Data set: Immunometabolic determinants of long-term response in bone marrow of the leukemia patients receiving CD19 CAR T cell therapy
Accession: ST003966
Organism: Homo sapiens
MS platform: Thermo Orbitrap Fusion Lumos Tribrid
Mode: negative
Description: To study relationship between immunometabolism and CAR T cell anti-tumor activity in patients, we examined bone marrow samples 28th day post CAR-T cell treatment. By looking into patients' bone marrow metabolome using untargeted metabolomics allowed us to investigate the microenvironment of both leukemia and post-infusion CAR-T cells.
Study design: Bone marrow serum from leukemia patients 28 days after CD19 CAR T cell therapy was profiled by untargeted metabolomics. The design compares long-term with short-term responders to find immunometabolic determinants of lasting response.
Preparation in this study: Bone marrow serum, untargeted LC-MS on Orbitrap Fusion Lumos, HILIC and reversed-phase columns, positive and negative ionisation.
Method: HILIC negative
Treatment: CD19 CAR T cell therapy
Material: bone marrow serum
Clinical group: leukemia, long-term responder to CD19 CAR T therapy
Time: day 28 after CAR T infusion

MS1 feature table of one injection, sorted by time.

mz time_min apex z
367.2853 0.99 9.6e5 -
537.4895 0.99 7.2e5 -
251.0962 0.99 6.9e5 -
465.3953 0.99 6.3e5 -
159.9427 0.99 2.8e5 -
453.3953 1.00 1.0e6 -
339.2542 1.00 8.9e5 -
195.1027 1.00 6.9e5 -
126.9050 1.00 3.3e5 -
285.1244 1.01 1.2e6 -
117.9287 1.01 1.2e6 -
463.3799 1.01 1.1e6 -
497.3851 1.01 1.0e6 -
469.3893 1.01 8.3e5 -
399.2217 1.01 7.0e5 -
283.2279 1.01 6.7e5 -
114.9341 1.01 5.4e5 -
119.0170 1.01 4.2e5 -
94.9808 1.01 2.5e5 -
571.4374 1.02 1.3e6 -
197.1547 1.02 1.2e6 -
313.1194 1.02 1.1e6 -
481.3900 1.02 7.4e5 -
389.3423 1.02 5.7e5 -
527.4112 1.02 5.3e5 -
218.9970 1.02 5.0e5 -
156.9447 1.02 4.8e5 -
405.3742 1.02 3.8e5 -
255.1967 1.02 3.7e5 -
108.0536 1.02 3.1e5 -
237.1496 1.02 3.0e5 -
407.3171 1.03 1.3e6 -
395.3168 1.03 1.3e6 -
313.2751 1.03 1.2e6 -
469.3536 1.03 1.1e6 -
319.2281 1.03 1.0e6 -
477.3590 1.03 7.8e5 -
195.1391 1.03 7.4e5 -
169.1234 1.03 6.8e5 -
455.3746 1.03 6.4e5 -
99.9258 1.03 6.0e5 -
209.1184 1.03 4.4e5 -
183.1391 1.03 3.9e5 -
189.9896 1.03 3.6e5 -
224.0279 1.03 3.2e5 -
109.0295 1.03 3.1e5 -
160.9376 1.03 2.9e5 -
507.4063 1.03 2.8e5 -
589.4482 1.04 1.3e6 1
327.2907 1.04 1.2e6 -
159.9393 1.04 1.2e6 -
215.0923 1.04 1.1e6 -
411.3120 1.04 8.7e5 -
135.0451 1.04 8.0e5 -
178.2986 1.04 7.2e5 -
279.1968 1.04 6.9e5 -
609.4741 1.04 6.9e5 -
563.4320 1.04 6.0e5 -
158.0612 1.04 5.0e5 -
401.3428 1.04 4.9e5 -
531.3694 1.04 4.3e5 -
381.3012 1.04 3.7e5 -
561.4175 1.04 2.7e5 -
191.0197 1.04 2.6e5 -
533.3852 1.05 1.3e6 1
507.3693 1.05 1.2e6 -
121.0295 1.05 1.1e6 -
453.3228 1.05 9.6e5 -
423.3124 1.05 9.0e5 -
441.3591 1.05 8.9e5 -
377.2699 1.05 8.2e5 -
363.2539 1.05 8.1e5 -
407.2808 1.05 7.8e5 -
505.3536 1.05 7.6e5 -
321.2439 1.05 7.1e5 -
487.3434 1.05 6.9e5 -
143.1077 1.05 6.1e5 -
459.3122 1.05 5.9e5 -
553.4113 1.05 5.4e5 -
165.0921 1.05 5.2e5 -
433.2965 1.05 5.0e5 -
455.3384 1.05 4.8e5 -
369.3010 1.05 4.6e5 -
179.0714 1.05 3.9e5 -
199.1340 1.05 3.5e5 -
257.2124 1.05 3.2e5 -
235.1215 1.05 3.1e5 -
195.0448 1.05 2.8e5 -
241.1810 1.05 1.1e6 -
429.3014 1.05 7.7e5 -
215.1652 1.05 7.6e5 -
380.1061 1.05 7.3e5 -
220.1468 1.05 6.2e5 -
115.0400 1.05 6.0e5 -
325.1181 1.05 5.9e5 -
267.1967 1.05 5.8e5 -
285.2071 1.05 3.2e5 -
265.0749 1.07 1.2e5 -
130.9441 1.08 1.2e6 -
178.8805 1.08 5.8e5 -
180.8786 1.08 2.6e5 -
161.0455 1.08 1.2e5 -
179.9187 1.08 9.3e4 -
146.9084 1.09 3.7e5 -
341.9661 1.09 3.6e5 1
158.9011 1.09 3.4e5 -
199.8812 1.09 2.9e5 -
148.9066 1.09 1.6e5 -
155.9065 1.09 1.4e5 -
171.0775 1.09 1.1e5 -
159.8967 1.09 1.0e5 -
246.9052 1.09 8.4e4 -
477.3953 1.09 7.7e4 -
128.9497 1.09 7.4e4 -
130.0873 1.09 7.3e4 -
263.9498 1.09 7.0e4 -
761.5820 1.10 8.8e5 1
759.5667 1.10 5.7e5 1
555.4425 1.10 9.8e4 -
134.8946 1.11 7.9e5 -
136.8917 1.11 2.9e5 -
733.5517 1.11 2.3e5 -
365.0679 1.11 1.4e5 -
135.8948 1.11 9.3e4 -
529.4268 1.11 6.8e4 -
391.2974 1.11 6.7e4 -
578.4874 1.12 9.4e4 -
369.3013 1.12 7.8e4 -
305.2397 1.12 6.8e4 -
115.9207 1.13 9.4e5 -
101.9338 1.13 3.0e5 -
411.3848 1.13 1.1e5 -
332.2678 1.13 9.8e4 -
225.0253 1.13 9.4e4 -
509.3850 1.14 3.3e5 1
178.2970 1.14 2.0e5 -
407.2805 1.14 1.9e5 -
355.1109 1.14 1.8e5 -
89.0261 1.14 1.7e5 -
187.0164 1.14 1.5e5 -
142.9442 1.14 1.5e5 -
258.0441 1.14 1.5e5 -
467.3380 1.14 1.1e5 -
288.0026 1.14 1.1e5 -
116.9209 1.14 1.1e5 -
237.0689 1.14 1.1e5 -
379.2854 1.14 1.1e5 -
387.2541 1.14 9.6e4 -
100.9357 1.14 8.4e4 -
313.2386 1.15 8.9e5 1
483.3694 1.15 5.3e5 1
535.4008 1.15 4.1e5 -
277.1446 1.15 4.0e5 -
351.2543 1.15 3.9e5 -
373.1867 1.15 3.6e5 -
507.3692 1.15 3.4e5 1
339.2542 1.15 3.3e5 -
363.2536 1.15 3.3e5 -
315.2542 1.15 3.1e5 -
309.1711 1.15 3.0e5 -
319.2644 1.15 3.0e5 -
353.2700 1.15 2.6e5 -
345.2801 1.15 1.9e5 -
349.2385 1.15 1.8e5 -
366.2732 1.15 1.8e5 -
95.0251 1.15 1.6e5 -
457.3539 1.15 1.6e5 -
512.4040 1.15 1.6e5 -
399.3270 1.15 1.2e5 -
197.0820 1.15 1.1e5 -
151.0708 1.15 1.1e5 -
386.2376 1.15 9.1e4 -
230.0129 1.15 8.9e4 -
436.3155 1.15 8.8e4 -
163.1128 1.15 7.6e4 -
447.3118 1.15 7.4e4 -
142.0203 1.15 6.5e4 -
323.1209 1.16 9.9e5 1
241.1810 1.16 6.6e5 -
481.3537 1.16 5.7e5 -
165.0921 1.16 5.1e5 -
453.3226 1.16 4.5e5 1
309.2072 1.16 4.1e5 -
243.1966 1.16 3.6e5 -
479.3381 1.16 3.5e5 1
253.1446 1.16 2.4e5 -
327.2542 1.16 2.3e5 -
299.1417 1.16 2.1e5 -
267.1966 1.16 2.0e5 -
325.2387 1.16 1.9e5 -
323.2229 1.16 1.8e5 -
327.2180 1.16 1.5e5 -
299.2229 1.16 1.4e5 -
237.1497 1.16 1.2e5 -
551.3959 1.16 1.2e5 -
553.4112 1.16 9.1e4 -
131.0714 1.16 7.2e4 -
431.3170 1.17 6.5e5 1
380.1060 1.17 5.8e5 1
239.1653 1.17 4.9e5 -
